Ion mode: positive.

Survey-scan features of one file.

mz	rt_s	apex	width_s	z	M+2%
674.610	1065	4.9e1	10	-	-
802.723	1065	4.7e1	6	-	-
524.486	1065	4.5e1	3	-	-
609.569	1065	3.7e1	5	-	-
546.455	1065	3.5e1	7	-	-
539.499	1065	3.4e1	5	-	-
510.466	1065	2.9e1	7	-	-
560.478	1066	4.6e1	4	-	-
605.539	1066	4.5e1	7	-	-
526.500	1066	3.4e1	14	-	-
549.484	1066	3.4e1	5	-	-
506.434	1066	2.5e1	4	-	-
602.519	1066	4.4e1	6	-	-
588.505	1066	4.3e1	4	-	-
714.633	1066	2.9e1	4	-	-
730.656	1066	2.4e1	4	-	-
1346.579	1066	1.8e1	3	-	-
582.557	1067	5.7e1	6	-	-
621.571	1067	5.6e1	6	-	-
579.533	1067	4.1e1	7	-	-
692.653	1067	3.8e1	7	-	-
617.526	1067	3.1e1	3	-	-
673.599	1067	2.4e1	7	-	-
197.972	1067	1.9e1	3	-	-
635.842	1067	1.7e1	2	-	-
660.589	1068	6.1e1	4	-	-
598.601	1068	2.7e1	4	-	-
507.436	1068	1.7e1	4	-	-
623.593	1068	3.9e1	3	-	-
105.965	1069	5.5e1	5	-	-
922.438	1069	1.9e1	8	-	-
100.017	1069	6.4e1	2	-	-
102.512	1069	6.1e1	3	-	-
313.892	1069	5.9e1	3	-	-
312.878	1069	5.7e1	3	-	-
117.967	1069	4.4e1	2	-	-
539.172	1069	2.5e1	3	-	-
272.880	1070	6.1e1	3	-	-
358.794	1070	5.3e1	3	-	-
286.879	1071	4.9e1	4	-	-
124.965	1071	3.4e1	7	-	-
195.994	1071	2.2e1	4	-	-
479.686	1071	2.1e1	3	-	-
163.992	1071	2.0e1	6	-	-
225.881	1071	1.7e1	4	-	-
130.010	1072	2.6e1	5	-	-
391.773	1072	2.2e1	3	-	-
171.991	1072	4.6e1	4	-	-
313.803	1072	4.5e1	4	-	-
139.471	1072	1.9e1	4	-	-
460.722	1072	1.5e1	3	-	-
396.717	1073	5.6e1	4	-	-
425.740	1073	4.9e1	4	-	-
370.817	1073	4.4e1	5	-	-
214.886	1073	2.7e1	3	-	-
374.775	1073	2.6e1	5	-	-
174.952	1073	2.5e1	4	-	-
587.600	1073	2.0e1	3	-	-
199.984	1074	2.7e1	8	-	-
293.852	1074	2.7e1	3	-	-
125.965	1074	2.6e1	7	-	-
492.687	1074	1.4e1	5	-	-
170.978	1074	1.1e1	3	-	-
596.601	1074	1.1e1	6	-	-
124.961	1074	3.1e1	7	-	-
434.688	1075	3.3e1	4	-	-
169.980	1075	6.4e1	9	-	-
130.014	1075	2.7e1	6	-	-
102.018	1075	1.9e1	8	-	-
153.008	1075	1.7e1	5	-	-
171.994	1076	6.4e1	14	-	-
110.524	1076	3.4e1	14	-	-
408.773	1076	5.1e1	5	-	-
260.869	1076	2.8e1	4	-	-
109.026	1076	1.9e1	5	-	-
525.679	1076	1.4e1	4	-	-
408.764	1077	5.4e1	16	-	-
304.876	1077	3.9e1	3	-	-
276.882	1077	2.8e1	4	-	-
139.972	1077	6.4e1	3	-	-
142.963	1077	5.5e1	4	-	-
158.007	1077	3.3e1	6	-	-
449.780	1077	1.3e1	5	-	-
105.962	1077	1.1e1	5	-	-
144.988	1078	3.1e1	4	-	-
180.992	1078	1.5e1	8	-	-
115.968	1078	3.5e1	3	-	-
263.858	1078	3.1e1	6	-	-
108.970	1078	1.6e1	4	-	-
127.457	1079	1.4e1	11	-	-
176.973	1079	1.1e1	3	-	-
169.978	1079	4.8e1	5	-	-
275.876	1080	3.6e1	2	-	-
455.742	1080	3.5e1	4	-	-
130.011	1080	2.0e1	5	-	-
441.756	1080	1.0e1	7	-	-
136.464	1080	1.6e1	10	-	-
185.963	1081	4.1e1	5	-	-
145.934	1081	3.9e1	5	-	-
146.979	1081	2.8e1	5	-	-
223.908	1081	2.2e1	5	-	-
144.983	1081	2.1e1	3	-	-
309.829	1081	1.8e1	5	-	-
109.023	1081	1.3e1	3	-	-
334.861	1082	5.8e1	6	-	-
185.959	1082	3.7e1	7	-	-
125.469	1082	1.6e1	3	-	-
134.479	1082	1.4e1	7	-	-
112.963	1082	5.1e1	13	-	-
156.967	1082	2.9e1	7	-	-
453.764	1083	2.7e1	8	-	-
275.883	1083	3.6e1	5	-	-
304.878	1083	2.5e1	6	-	-
185.916	1084	1.4e1	7	-	-
338.827	1084	3.5e1	15	-	-
127.963	1084	1.3e1	5	-	-
264.862	1084	1.2e1	8	-	-
259.882	1085	3.2e1	4	-	-
300.884	1085	2.1e1	7	-	-
130.008	1085	1.0e1	2	-	-
165.445	1086	2.8e1	2	-	-
112.023	1086	1.8e1	7	-	-
455.739	1086	1.6e1	4	-	-
339.829	1086	1.3e1	2	-	-
525.697	1086	1.3e1	4	-	-
285.891	1086	1.2e1	4	-	-
363.774	1087	3.6e1	9	-	-
293.836	1087	4.7e1	12	-	-
225.887	1087	1.2e1	4	-	-
318.782	1088	1.6e1	4	-	-
386.817	1088	1.3e1	3	-	-
218.867	1088	1.2e1	6	-	-
102.019	1088	1.5e1	8	-	-
117.940	1090	2.2e1	13	-	-
153.952	1090	1.4e1	3	-	-
115.972	1090	4.0e1	23	-	-
414.732	1090	3.8e1	11	-	-
223.906	1090	1.4e1	6	-	-
262.849	1090	1.3e1	4	-	-
195.919	1090	1.1e1	2	-	-
291.843	1091	1.5e1	8	-	-
134.477	1091	1.1e1	6	-	-
185.924	1091	1.4e1	5	-	-
159.971	1092	6.4e1	5	1	-
363.779	1092	3.6e1	7	-	-
263.863	1092	3.2e1	6	-	-
310.833	1092	2.5e1	7	-	-
131.979	1092	1.3e1	4	-	-
112.967	1093	3.2e1	3	-	-
184.981	1093	1.8e1	5	-	-
235.866	1093	1.5e1	5	-	-
318.788	1093	1.5e1	6	-	-
140.959	1094	2.4e1	5	-	-
262.860	1094	1.3e1	4	-	-
112.019	1094	1.2e1	4	-	-
155.994	1094	1.0e1	4	-	-
141.000	1094	1.4e1	5	-	-
210.920	1095	1.0e1	6	-	-
143.964	1095	5.3e1	16	-	-
263.858	1096	3.3e1	6	-	-
234.939	1096	3.1e1	5	-	-
293.838	1096	3.1e1	4	-	-
131.931	1096	1.8e1	3	-	-
318.788	1096	1.5e1	6	-	-
108.967	1096	1.4e1	7	-	-
111.974	1097	5.2e1	4	-	-
145.937	1097	4.9e1	5	-	-
338.833	1097	2.8e1	5	-	-
276.887	1098	1.9e1	6	-	-
110.021	1099	2.0e1	7	-	-
100.515	1099	1.3e1	5	-	-
112.962	1099	2.9e1	4	-	-
112.966	1100	2.7e1	9	-	-
107.957	1100	1.2e1	5	-	-
140.957	1101	2.2e1	4	-	-
453.746	1101	1.3e1	3	-	-
193.922	1102	4.3e1	16	-	-
276.888	1102	1.5e1	5	-	-
126.971	1102	1.4e1	5	-	-
145.932	1103	4.1e1	6	-	-
135.953	1103	1.8e1	5	-	-
334.856	1103	1.6e1	4	-	-
146.944	1104	1.6e1	6	-	-
246.856	1105	5.7e1	4	-	-
117.939	1105	2.8e1	12	-	-
234.938	1105	1.7e1	7	-	-
263.855	1106	2.5e1	5	-	-
182.979	1107	4.2e1	6	-	-
112.962	1107	2.0e1	3	-	-
137.968	1108	1.1e1	8	-	-
140.960	1108	1.1e1	4	-	-
145.937	1109	3.8e1	6	-	-
139.967	1110	4.2e1	9	-	-
143.963	1110	5.3e1	24	-	-
115.966	1111	1.9e1	5	-	-
100.938	1113	2.2e1	13	-	-
195.915	1113	1.0e1	4	-	-
159.966	1113	2.9e1	3	-	-
154.968	1113	1.8e1	5	-	-
408.768	1114	1.9e1	4	-	-
